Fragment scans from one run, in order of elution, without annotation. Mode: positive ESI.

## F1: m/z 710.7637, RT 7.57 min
#m/z | norm. int.
383.0613 | 6
656.2820 | 13
657.2971 | 12
658.3375 | 5
674.2966 | 100
675.2809 | 28
676.4117 | 11
691.3152 | 5
692.2530 | 39
693.2904 | 22
694.1179 | 4

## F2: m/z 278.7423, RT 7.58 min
#m/z | norm. int.
107.1168 | 13
121.1304 | 21
133.1304 | 9
135.1365 | 100
136.1500 | 9
147.1174 | 9
149.1257 | 41
159.0603 | 10
163.1390 | 14
181.1078 | 9
195.1335 | 13
241.1638 | 36
259.1369 | 39
261.1459 | 9

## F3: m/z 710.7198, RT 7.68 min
#m/z | norm. int.
348.0831 | 17
349.0775 | 21
351.1602 | 10
382.1118 | 17
383.0781 | 23
399.2048 | 10
674.2387 | 33
675.2513 | 12
690.4408 | 21
691.3105 | 46
692.2593 | 100
693.2406 | 48
694.2946 | 15
708.3510 | 27

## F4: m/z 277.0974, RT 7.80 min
#m/z | norm. int.
107.0999 | 24
121.1542 | 41
135.1220 | 100
145.1049 | 25
147.1305 | 32
149.1014 | 56
159.0973 | 38
161.1335 | 24
163.1480 | 26
181.0914 | 23
221.1301 | 18
241.1962 | 45
257.0979 | 29
259.1975 | 66

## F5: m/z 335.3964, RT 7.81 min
#m/z | norm. int.
247.0705 | 4
299.0625 | 18
315.2297 | 33
316.2011 | 15
317.1457 | 100
318.1336 | 22

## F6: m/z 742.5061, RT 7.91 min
#m/z | norm. int.
348.0589 | 51
380.1168 | 63
381.0836 | 36
383.1706 | 35
518.0492 | 31
536.1639 | 74
546.0940 | 52
574.1873 | 62
621.0659 | 44
622.1519 | 34
656.2676 | 86
657.2759 | 32
674.2703 | 100
723.2198 | 44

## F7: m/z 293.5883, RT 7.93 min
#m/z | norm. int.
135.0987 | 8
141.1097 | 10
151.1125 | 79
152.1138 | 17
159.0513 | 22
161.0752 | 11
177.1126 | 60
191.1091 | 9
229.1592 | 14
247.1388 | 10
257.1179 | 31
274.1777 | 11
275.1627 | 100
276.1512 | 11

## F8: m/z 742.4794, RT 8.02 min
#m/z | norm. int.
293.2118 | 16
383.0797 | 15
413.0867 | 14
414.1751 | 19
428.1414 | 17
429.1612 | 14
453.2703 | 14
569.2313 | 22
705.2335 | 36
707.2601 | 14
722.3516 | 100
723.3334 | 94
724.3926 | 84
725.3345 | 43

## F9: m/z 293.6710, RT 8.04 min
#m/z | norm. int.
107.1242 | 5
141.0588 | 5
149.1314 | 9
151.0945 | 33
159.1200 | 10
161.0625 | 5
177.1061 | 24
229.1730 | 8
239.1211 | 8
247.1978 | 10
251.1269 | 5
257.1376 | 33
275.1802 | 100
276.1986 | 21

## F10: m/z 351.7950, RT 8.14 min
#m/z | norm. int.
145.0419 | 8
173.1155 | 6
195.0605 | 10
239.0129 | 26
241.0563 | 6
261.9594 | 4
264.0873 | 4
332.1318 | 16
333.1420 | 100
334.1247 | 26
335.1699 | 28

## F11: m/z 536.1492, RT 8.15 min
#m/z | norm. int.
184.0267 | 9
500.2504 | 8
516.2524 | 12
517.2720 | 14
518.2596 | 100
519.2783 | 45
520.2104 | 5

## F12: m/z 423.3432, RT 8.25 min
#m/z | norm. int.
223.0661 | 30
249.0529 | 21
283.2502 | 28
295.0546 | 75
333.0215 | 27
339.2458 | 29
351.0176 | 43
352.1382 | 27
361.2250 | 33
369.0845 | 100
404.2509 | 27
405.2516 | 72
406.1904 | 24
407.2868 | 33

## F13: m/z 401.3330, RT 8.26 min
#m/z | norm. int.
129.0484 | 9
183.1004 | 12
201.0547 | 100
202.0308 | 9
311.0543 | 19
329.0546 | 29
330.0674 | 4
383.1489 | 12
384.1541 | 4

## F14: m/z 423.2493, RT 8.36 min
#m/z | norm. int.
199.0394 | 13
282.0329 | 16
282.9885 | 19
319.1555 | 13
380.1136 | 13
381.0582 | 100
382.1008 | 14
385.2507 | 18
387.1666 | 53
388.2240 | 13
403.2407 | 49
404.2082 | 41
405.2474 | 59
406.2326 | 20

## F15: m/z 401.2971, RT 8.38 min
#m/z | norm. int.
129.0281 | 9
183.0604 | 10
191.0023 | 13
201.0919 | 100
202.1363 | 9
254.0635 | 8
254.9737 | 10
311.0641 | 12
329.0283 | 43
330.2729 | 9
382.1563 | 17
383.2110 | 65
384.1324 | 21
384.3809 | 7

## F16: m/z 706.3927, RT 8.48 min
#m/z | norm. int.
393.1557 | 12
398.2578 | 16
533.2303 | 11
560.3130 | 100
561.3248 | 32
565.1329 | 17
668.3075 | 17
669.3100 | 12
670.2701 | 16
671.2975 | 13
686.2961 | 44
687.3724 | 41
688.2817 | 49
689.3589 | 39

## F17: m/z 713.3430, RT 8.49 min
#m/z | norm. int.
369.1311 | 13
383.1499 | 13
399.1252 | 62
400.1519 | 24
401.1355 | 100
402.1981 | 18
570.9344 | 15
572.0403 | 24
573.1449 | 15
677.2226 | 14
693.2950 | 76
694.3206 | 66
695.2733 | 55
696.2958 | 30

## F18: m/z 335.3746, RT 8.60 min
#m/z | norm. int.
175.0846 | 6
193.2093 | 11
195.0989 | 39
207.0105 | 12
221.1108 | 22
224.9517 | 12
234.1469 | 8
235.0944 | 19
245.1391 | 6
251.0866 | 12
256.1360 | 8
273.1718 | 10
299.0884 | 17
317.1508 | 100

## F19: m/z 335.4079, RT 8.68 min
#m/z | norm. int.
129.1156 | 9
133.0843 | 7
143.9283 | 8
184.9583 | 6
209.2024 | 11
221.0467 | 8
234.9046 | 25
236.0683 | 17
245.0844 | 7
245.9679 | 19
251.0462 | 17
306.2095 | 8
317.1277 | 100
318.1754 | 22

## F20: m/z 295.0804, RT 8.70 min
#m/z | norm. int.
125.1006 | 6
149.1167 | 6
151.1148 | 15
159.0977 | 6
163.1035 | 9
165.0942 | 9
177.0797 | 7
229.2230 | 6
239.1396 | 6
247.2121 | 6
257.1390 | 7
275.1463 | 55
276.1574 | 8
277.1803 | 100

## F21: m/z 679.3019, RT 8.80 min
#m/z | norm. int.
347.0471 | 19
349.1340 | 19
365.1108 | 30
366.0779 | 14
367.0863 | 100
368.1132 | 25
369.1162 | 48
537.1450 | 27
538.1178 | 39
539.1282 | 36
659.2637 | 23
660.2870 | 14
661.2762 | 47
662.2334 | 15

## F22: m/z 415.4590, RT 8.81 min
#m/z | norm. int.
117.0568 | 10
119.0834 | 100
120.1147 | 16
133.0492 | 19
159.0793 | 11
277.0137 | 14
278.9811 | 10
295.0474 | 33
351.2254 | 10
385.1898 | 10
396.1752 | 22
396.9923 | 19
397.2355 | 50
398.2361 | 76

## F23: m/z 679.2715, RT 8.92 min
#m/z | norm. int.
351.2239 | 19
365.0981 | 48
366.1049 | 25
367.0891 | 78
369.1987 | 17
439.0866 | 48
538.2112 | 31
539.1628 | 100
540.2026 | 31
578.1344 | 18
659.3177 | 92
660.3879 | 83
661.3057 | 80
662.2859 | 62

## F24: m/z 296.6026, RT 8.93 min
#m/z | norm. int.
165.1077 | 6
259.2145 | 6
277.1675 | 100
278.2287 | 15
279.2016 | 29

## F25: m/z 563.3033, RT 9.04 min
#m/z | norm. int.
268.0726 | 50
372.2493 | 16
390.2667 | 29
491.1205 | 24
519.1984 | 96
520.1707 | 19
526.3024 | 39
527.3590 | 21
528.2909 | 18
543.3011 | 23
544.2512 | 79
545.2875 | 96
546.2688 | 100
547.2937 | 50

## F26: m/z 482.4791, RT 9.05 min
#m/z | norm. int.
212.1886 | 10
292.2117 | 22
293.1759 | 18
295.2615 | 6
310.2314 | 22
311.1996 | 12
366.2444 | 6
445.2197 | 9
446.2621 | 10
447.2967 | 6
463.2691 | 47
464.3269 | 100
465.2937 | 34
466.2791 | 12

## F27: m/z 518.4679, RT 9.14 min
#m/z | norm. int.
184.0587 | 100
185.1028 | 5
483.1815 | 4
500.2678 | 79
501.3446 | 25
502.2375 | 9

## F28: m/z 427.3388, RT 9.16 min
#m/z | norm. int.
243.1745 | 9
256.1667 | 11
269.1982 | 13
284.1887 | 17
287.1938 | 8
309.0276 | 7
390.2885 | 9
391.2248 | 37
392.2337 | 24
397.1577 | 8
407.3351 | 9
408.2354 | 26
409.2669 | 100
410.2390 | 27

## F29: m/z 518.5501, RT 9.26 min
#m/z | norm. int.
184.0383 | 25
500.2957 | 100
501.2284 | 27
502.3125 | 5

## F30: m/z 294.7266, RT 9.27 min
#m/z | norm. int.
135.1697 | 6
139.1131 | 5
149.1436 | 4
151.1279 | 7
165.1191 | 4
231.1871 | 6
241.1686 | 7
249.2217 | 10
259.2058 | 11
275.2135 | 7
277.1623 | 100

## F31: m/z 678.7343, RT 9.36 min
#m/z | norm. int.
348.1326 | 30
350.1282 | 52
351.1324 | 36
366.0773 | 37
367.0911 | 74
538.1013 | 34
539.1417 | 28
551.2074 | 34
567.1479 | 29
644.2544 | 33
659.3433 | 39
660.2394 | 100
661.3578 | 62
662.3204 | 95

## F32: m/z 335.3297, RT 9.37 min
#m/z | norm. int.
143.0914 | 26
155.0209 | 22
195.1866 | 25
201.1336 | 49
223.0833 | 21
273.1664 | 34
279.1110 | 34
280.1768 | 41
297.1794 | 66
298.1600 | 88
315.2986 | 20
316.1741 | 26
317.1207 | 100
319.1695 | 19

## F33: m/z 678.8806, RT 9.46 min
#m/z | norm. int.
349.0844 | 25
350.0682 | 24
474.1855 | 60
492.2107 | 50
510.2299 | 29
521.1453 | 24
538.1499 | 30
539.1392 | 33
540.2495 | 20
589.1074 | 19
632.2231 | 19
660.3004 | 100
661.3242 | 40
662.2231 | 24

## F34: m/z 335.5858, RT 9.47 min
#m/z | norm. int.
185.1158 | 14
201.1564 | 100
219.0219 | 25
224.0842 | 32
261.0853 | 75
262.2717 | 40
265.9548 | 8
291.2029 | 14
316.1781 | 45
317.0546 | 37
318.3029 | 39
319.0530 | 22

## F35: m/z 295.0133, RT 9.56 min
#m/z | norm. int.
139.1067 | 14
149.1252 | 7
151.1164 | 41
159.1531 | 15
161.1021 | 7
165.0988 | 10
177.0823 | 29
229.1420 | 9
237.1120 | 8
257.1534 | 18
259.1611 | 9
275.1443 | 74
276.2007 | 9
277.1739 | 100

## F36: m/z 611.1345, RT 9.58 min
#m/z | norm. int.
279.1866 | 40
280.1651 | 16
297.1909 | 28
298.1443 | 20
337.1437 | 19
343.1572 | 20
438.2496 | 19
440.1946 | 20
575.2872 | 35
591.2451 | 92
592.2402 | 80
592.4180 | 33
593.3156 | 100
594.2115 | 55

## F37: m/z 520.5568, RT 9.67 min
#m/z | norm. int.
184.0280 | 100
185.0419 | 6
502.2787 | 81
503.2904 | 20

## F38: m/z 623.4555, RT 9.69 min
#m/z | norm. int.
295.1278 | 11
369.0804 | 30
405.2691 | 8
423.1747 | 100
424.1112 | 13
441.2021 | 13
477.1968 | 62
478.1815 | 10
495.1753 | 61
551.1770 | 83
552.1938 | 9
569.1483 | 56
570.1475 | 14
605.2335 | 12

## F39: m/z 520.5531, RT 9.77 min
#m/z | norm. int.
184.0637 | 33
502.2978 | 100
503.2873 | 30

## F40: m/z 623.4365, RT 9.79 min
#m/z | norm. int.
293.2419 | 33
312.1143 | 22
369.0750 | 30
423.1260 | 25
464.3343 | 22
477.2394 | 44
495.1778 | 45
551.1892 | 67
569.1172 | 35
576.1877 | 23
587.3590 | 30
604.3534 | 100
605.3453 | 57
606.3783 | 62

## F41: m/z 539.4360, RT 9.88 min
#m/z | norm. int.
195.0510 | 11
267.0668 | 100
268.0614 | 12
521.2849 | 5

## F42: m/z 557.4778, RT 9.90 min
#m/z | norm. int.
229.1250 | 10
387.3642 | 11
401.3711 | 10
409.3556 | 9
415.3131 | 11
423.3910 | 10
503.3982 | 16
504.4528 | 9
521.3937 | 100
522.4161 | 32
537.2902 | 12
538.2981 | 9
539.3595 | 95
540.3612 | 45

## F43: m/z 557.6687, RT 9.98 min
#m/z | norm. int.
279.1708 | 11
313.2004 | 9
317.2538 | 10
395.3271 | 9
409.2967 | 12
415.3003 | 12
447.5386 | 9
503.3900 | 27
521.3690 | 73
521.5109 | 13
522.3436 | 27
539.4188 | 100
540.1006 | 9
540.4244 | 33

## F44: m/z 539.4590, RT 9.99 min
#m/z | norm. int.
195.0603 | 4
267.0553 | 40
268.0682 | 6
495.2361 | 4
503.3617 | 17
504.3168 | 6
520.1496 | 6
521.4016 | 100
522.4241 | 37
523.4209 | 4

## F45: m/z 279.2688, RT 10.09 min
#m/z | norm. int.
121.1249 | 52
135.1343 | 52
137.1078 | 50
149.1161 | 43
161.0237 | 42
177.1520 | 33
181.1550 | 29
219.1545 | 46
237.1747 | 31
241.1768 | 49
243.1737 | 94
259.1471 | 100
260.1306 | 45
261.1136 | 78

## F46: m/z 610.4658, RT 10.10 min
#m/z | norm. int.
293.2028 | 16
317.2416 | 15
332.1615 | 43
333.1819 | 15
441.2958 | 50
466.3108 | 22
467.2645 | 17
539.2344 | 22
548.2885 | 19
590.3759 | 35
591.2897 | 85
592.2861 | 100
593.2632 | 93
594.3544 | 33

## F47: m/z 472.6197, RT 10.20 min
#m/z | norm. int.
198.1026 | 21
216.1288 | 100
217.1376 | 23
277.0667 | 4
282.2547 | 11
300.2898 | 14
359.0522 | 12
436.2986 | 6
453.2207 | 9
454.3505 | 52
455.3278 | 22
456.2997 | 14

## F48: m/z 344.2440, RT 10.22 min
#m/z | norm. int.
120.0565 | 7
184.2090 | 38
186.2338 | 100
187.1857 | 21
202.2159 | 17
203.2021 | 5
300.2701 | 10
301.1555 | 5
324.3571 | 7
326.2049 | 10
327.1906 | 6
342.3409 | 14

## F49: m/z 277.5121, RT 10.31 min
#m/z | norm. int.
135.1230 | 60
147.0946 | 64
149.0957 | 52
161.1058 | 49
163.1597 | 44
165.1078 | 82
171.1058 | 47
175.1428 | 42
179.1312 | 55
185.1419 | 38
221.1142 | 43
231.1301 | 56
241.1571 | 82
259.1838 | 100

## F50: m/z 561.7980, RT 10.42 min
#m/z | norm. int.
307.2651 | 31
413.3464 | 28
431.3885 | 74
432.3463 | 27
433.2303 | 47
435.4017 | 38
445.3246 | 65
446.4025 | 31
449.3745 | 27
450.3135 | 34
525.4903 | 87
526.4491 | 87
543.3922 | 100
544.4557 | 53

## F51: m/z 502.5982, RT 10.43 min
#m/z | norm. int.
191.9801 | 5
206.0512 | 100
207.0374 | 15
483.2683 | 13
485.2523 | 13

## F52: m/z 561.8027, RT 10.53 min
#m/z | norm. int.
335.2448 | 19
391.3007 | 25
431.3384 | 52
432.4340 | 23
433.3531 | 33
435.3348 | 19
445.4235 | 22
449.3254 | 49
525.4596 | 69
526.3921 | 33
542.2875 | 60
543.3047 | 100
544.3280 | 99
545.3332 | 44

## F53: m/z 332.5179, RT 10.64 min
#m/z | norm. int.
240.2862 | 100
241.2769 | 12
253.1960 | 6
271.1663 | 12

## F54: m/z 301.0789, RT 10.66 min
#m/z | norm. int.
172.8032 | 17
241.1719 | 21
245.1035 | 25
251.0222 | 15
255.0317 | 19
261.1164 | 24
269.0316 | 22
271.1808 | 27
272.1104 | 17
273.1951 | 29
281.1185 | 100
282.0342 | 22
283.1417 | 34
285.0925 | 16

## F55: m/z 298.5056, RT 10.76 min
#m/z | norm. int.
201.1522 | 6
251.1782 | 4
253.1189 | 5
261.1849 | 16
279.1762 | 100
279.9938 | 9
280.2164 | 21

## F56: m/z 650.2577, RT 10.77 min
#m/z | norm. int.
216.0974 | 14
314.1164 | 100
315.0645 | 12
335.1740 | 7
336.2112 | 6
337.2618 | 11
351.1014 | 8
353.1274 | 24
354.0975 | 6
355.0915 | 10
630.3504 | 14
631.3616 | 21
632.3292 | 31
633.2308 | 14

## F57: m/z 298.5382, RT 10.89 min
#m/z | norm. int.
109.1259 | 7
123.1384 | 5
152.0842 | 4
171.0619 | 12
183.0827 | 8
184.9818 | 7
185.1487 | 6
270.3345 | 6
279.1916 | 100

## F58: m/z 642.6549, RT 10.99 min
#m/z | norm. int.
198.1375 | 7
216.1372 | 19
368.1931 | 7
386.2254 | 100
387.2287 | 22
436.3862 | 4
452.3295 | 6
454.3921 | 6
470.3128 | 12
624.4127 | 29
625.4100 | 18
626.3997 | 6

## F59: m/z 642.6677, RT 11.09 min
#m/z | norm. int.
216.1121 | 11
335.1654 | 14
386.2152 | 57
454.3377 | 31
455.1878 | 12
470.3232 | 12
594.3809 | 12
605.1784 | 9
607.3730 | 13
608.4349 | 10
623.3943 | 54
624.3762 | 100
625.3644 | 81
626.3724 | 51

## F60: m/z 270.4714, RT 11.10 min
#m/z | norm. int.
102.1270 | 56
111.1265 | 6
117.1465 | 6
125.0334 | 5
138.9908 | 6
158.1351 | 100
163.1728 | 5
173.0707 | 10
213.0437 | 5
214.1505 | 16
215.0794 | 10
226.9996 | 7
251.1562 | 5
253.1847 | 6

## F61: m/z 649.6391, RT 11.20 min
#m/z | norm. int.
236.0558 | 100
237.0499 | 7
238.0980 | 10
294.0820 | 14
295.0535 | 7
335.1577 | 13
337.1997 | 11
548.3356 | 12
604.3890 | 8
629.3535 | 16
630.1672 | 8
630.3922 | 10
631.3422 | 21
632.4028 | 19

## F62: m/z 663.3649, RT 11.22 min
#m/z | norm. int.
333.1678 | 15
335.2150 | 71
336.2207 | 19
349.1345 | 15
351.1717 | 89
352.2032 | 7
519.3828 | 7
543.3486 | 100
544.3439 | 30
629.3061 | 9
643.3490 | 29
644.3405 | 18
645.4243 | 24
646.3641 | 19

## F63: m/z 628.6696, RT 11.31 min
#m/z | norm. int.
273.1091 | 6
593.4225 | 10
609.3188 | 9
610.4226 | 100
611.3923 | 55
612.3821 | 13

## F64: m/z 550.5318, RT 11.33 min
#m/z | norm. int.
171.1822 | 7
236.0315 | 100
237.0887 | 16
238.0948 | 9
294.1514 | 15
295.0349 | 8
405.3125 | 9
504.3493 | 8
513.3733 | 8
515.3779 | 9
531.1637 | 10
532.2856 | 13
533.3123 | 22
534.2111 | 17

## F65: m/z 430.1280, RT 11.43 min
#m/z | norm. int.
301.2242 | 4
303.1898 | 7
311.2820 | 100
312.3015 | 23
319.1727 | 13
329.2072 | 6
340.1783 | 11
392.2620 | 8
393.2049 | 6
395.2396 | 5
410.3641 | 31
411.2460 | 21
412.2587 | 7
413.2612 | 11

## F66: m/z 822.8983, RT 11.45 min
#m/z | norm. int.
460.3009 | 7
476.2732 | 6
478.3287 | 100
479.3380 | 22
802.4128 | 4
804.5223 | 26
805.4771 | 15

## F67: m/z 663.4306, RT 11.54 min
#m/z | norm. int.
333.1776 | 21
335.1930 | 76
336.2518 | 12
337.2346 | 21
349.2026 | 19
351.2134 | 100
481.1899 | 13
489.3026 | 12
543.4199 | 12
643.3388 | 80
644.3251 | 39
645.3715 | 50
646.3762 | 17
647.3392 | 16

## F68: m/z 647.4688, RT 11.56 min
#m/z | norm. int.
317.1898 | 13
333.1716 | 24
335.1877 | 100
336.2057 | 16
337.2376 | 26
351.1763 | 16
353.1608 | 15
574.3244 | 36
575.2635 | 15
627.3220 | 35
628.3051 | 18
629.3470 | 85
630.3271 | 34
631.4277 | 17

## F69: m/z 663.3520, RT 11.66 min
#m/z | norm. int.
333.1559 | 16
335.2127 | 64
336.2089 | 34
337.2503 | 14
349.1433 | 13
351.1805 | 97
352.1730 | 14
449.2148 | 10
549.2625 | 27
643.3370 | 100
644.3645 | 47
645.3799 | 59
646.3401 | 18
647.4192 | 27

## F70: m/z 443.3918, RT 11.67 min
#m/z | norm. int.
261.1227 | 9
283.1591 | 17
299.1087 | 7
301.1249 | 31
317.1829 | 6
355.2191 | 15
395.2513 | 10
396.3097 | 7
397.2935 | 17
407.2457 | 15
413.2497 | 8
423.2629 | 20
425.2832 | 100
426.2993 | 27

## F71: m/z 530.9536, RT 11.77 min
#m/z | norm. int.
171.1010 | 15
206.0419 | 100
207.0291 | 17
255.1004 | 21
268.1396 | 15
273.1170 | 6
312.1840 | 8
313.3455 | 9
349.1266 | 6
498.3151 | 6
511.3062 | 99
512.2670 | 36
513.2988 | 26
514.2488 | 15

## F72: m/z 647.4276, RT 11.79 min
#m/z | norm. int.
319.1861 | 8
333.1711 | 52
334.1824 | 8
335.1973 | 73
336.1657 | 14
337.1846 | 17
351.1669 | 31
353.1881 | 8
575.3456 | 12
627.3572 | 32
628.4464 | 9
629.3826 | 100
630.3709 | 39
631.3677 | 15

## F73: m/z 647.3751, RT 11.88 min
#m/z | norm. int.
317.1709 | 13
333.1855 | 43
335.2082 | 73
336.1962 | 11
337.2176 | 21
349.1774 | 11
351.2429 | 44
352.1629 | 13
475.3011 | 13
627.3614 | 54
628.3943 | 21
629.3655 | 100
630.2966 | 43
631.3847 | 19

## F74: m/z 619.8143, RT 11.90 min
#m/z | norm. int.
293.1916 | 17
351.0989 | 11
401.2977 | 33
419.2901 | 100
448.3073 | 33
449.2903 | 16
499.3212 | 30
567.3356 | 13
583.3437 | 15
585.3448 | 81
600.3116 | 23
601.2651 | 32
602.3540 | 39
603.3511 | 92

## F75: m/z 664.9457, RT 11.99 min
#m/z | norm. int.
333.1500 | 11
335.2076 | 68
336.2021 | 10
337.2071 | 53
338.1960 | 8
349.1447 | 6
351.1983 | 100
352.1797 | 20
491.2226 | 4
645.3928 | 35
646.3285 | 16
647.3611 | 53
648.3811 | 25
663.4015 | 8

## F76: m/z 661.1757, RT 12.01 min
#m/z | norm. int.
293.2201 | 10
332.1166 | 11
333.1780 | 20
335.1820 | 58
349.1265 | 22
350.1774 | 10
351.1989 | 35
549.2758 | 9
625.4249 | 10
641.3235 | 27
642.3026 | 31
643.3865 | 100
644.3931 | 51
645.3928 | 22

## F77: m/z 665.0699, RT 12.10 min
#m/z | norm. int.
335.1686 | 34
337.2316 | 36
338.1672 | 11
349.1584 | 18
351.1958 | 54
352.2097 | 12
369.1434 | 13
491.2836 | 11
543.2769 | 11
645.3560 | 100
646.3910 | 33
647.3655 | 51
648.3962 | 27
663.3655 | 19

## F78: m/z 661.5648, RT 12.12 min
#m/z | norm. int.
333.1296 | 13
335.1937 | 58
336.1711 | 13
349.1310 | 22
351.2013 | 34
489.3299 | 10
543.3607 | 11
573.3318 | 10
575.2290 | 9
641.3192 | 25
642.4705 | 32
643.3500 | 100
644.2877 | 35
645.3549 | 34

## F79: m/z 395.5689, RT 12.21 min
#m/z | norm. int.
241.1228 | 9
251.1559 | 21
252.1471 | 10
253.1852 | 9
269.1445 | 28
271.1544 | 9
293.2012 | 42
294.1982 | 9
307.2039 | 17
311.2017 | 100
312.1842 | 20
325.1753 | 18
377.3083 | 75
378.2654 | 22

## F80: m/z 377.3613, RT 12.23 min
#m/z | norm. int.
131.0960 | 12
157.0856 | 64
159.1006 | 90
171.0765 | 100
172.0495 | 14
185.1416 | 15
197.1352 | 37
209.0783 | 12
223.0798 | 16
237.0836 | 16
251.1521 | 38
253.1313 | 54
293.1744 | 47
307.2270 | 15

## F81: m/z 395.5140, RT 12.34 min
#m/z | norm. int.
241.0894 | 10
251.1360 | 25
253.1797 | 12
267.2399 | 10
269.1680 | 25
271.1424 | 21
293.1721 | 51
294.2090 | 11
307.1668 | 37
311.1501 | 91
325.1631 | 22
335.2319 | 22
337.1932 | 12
377.2561 | 100

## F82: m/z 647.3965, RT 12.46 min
#m/z | norm. int.
317.2121 | 26
331.1862 | 13
333.1781 | 41
335.1995 | 83
336.2335 | 13
337.1800 | 22
351.1983 | 68
352.2113 | 13
491.3186 | 11
627.3436 | 100
628.3457 | 31
629.3528 | 81
630.2731 | 20
631.4099 | 25

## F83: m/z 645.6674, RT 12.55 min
#m/z | norm. int.
317.1727 | 46
318.2261 | 19
319.2038 | 14
333.1824 | 47
335.2377 | 54
337.1569 | 11
349.1853 | 20
351.1920 | 82
367.1246 | 10
545.2906 | 11
626.3439 | 20
627.3361 | 100
628.3218 | 26
629.3382 | 78

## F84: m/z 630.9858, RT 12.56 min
#m/z | norm. int.
317.2106 | 30
319.2002 | 8
333.1691 | 40
334.2012 | 9
335.1934 | 100
336.1868 | 12
337.2189 | 12
351.1710 | 40
352.1922 | 6
353.1721 | 13
611.3705 | 71
612.3975 | 37
613.3948 | 78
614.3773 | 28

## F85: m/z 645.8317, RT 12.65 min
#m/z | norm. int.
317.1788 | 12
331.1685 | 4
333.1913 | 13
335.1880 | 100
336.2076 | 6
349.1852 | 9
351.2023 | 16
445.2720 | 6
489.2513 | 12
626.2999 | 5
627.3456 | 24
628.3768 | 13
629.3546 | 33

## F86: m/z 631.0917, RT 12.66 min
#m/z | norm. int.
317.2000 | 41
318.2368 | 12
319.1887 | 27
333.1907 | 57
335.2177 | 86
336.1862 | 17
337.2072 | 22
351.1165 | 25
353.2535 | 10
611.3589 | 100
612.2949 | 40
613.3887 | 84
614.3052 | 21
615.3917 | 12

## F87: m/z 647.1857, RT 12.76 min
#m/z | norm. int.
319.2402 | 12
333.2049 | 28
335.2245 | 100
336.1766 | 21
337.1785 | 9
349.1674 | 18
351.1798 | 53
367.1733 | 11
447.3157 | 21
627.3754 | 77
628.3810 | 27
629.4117 | 64
630.3481 | 24
631.3702 | 23

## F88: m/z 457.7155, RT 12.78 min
#m/z | norm. int.
212.2415 | 25
366.4114 | 100
367.3915 | 23

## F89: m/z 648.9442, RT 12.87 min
#m/z | norm. int.
335.1890 | 100
336.1734 | 18
337.2390 | 20
351.1496 | 4
629.3350 | 15
630.3395 | 6
631.3836 | 5

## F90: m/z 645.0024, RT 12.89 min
#m/z | norm. int.
317.1193 | 18
333.2195 | 47
334.1705 | 16
335.2021 | 100
349.1431 | 14
351.1495 | 35
365.1747 | 17
609.3750 | 30
625.3269 | 44
626.3721 | 39
627.4089 | 65
628.3461 | 35
629.3168 | 19
643.2688 | 27

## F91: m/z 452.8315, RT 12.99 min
#m/z | norm. int.
309.1134 | 5
310.3074 | 11
312.3668 | 100
313.3058 | 16
411.1858 | 7

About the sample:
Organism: Fungi
Acquired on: amaZon X
Preparation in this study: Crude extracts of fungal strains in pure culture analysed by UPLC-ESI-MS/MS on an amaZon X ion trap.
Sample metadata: material: crude extract of pure fungal culture; setting: root endosphere isolate; method: UPLC-ESI-MS/MS, amaZon X
Study: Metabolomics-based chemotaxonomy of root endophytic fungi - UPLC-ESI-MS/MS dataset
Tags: Endophytes, Fungi
MassIVE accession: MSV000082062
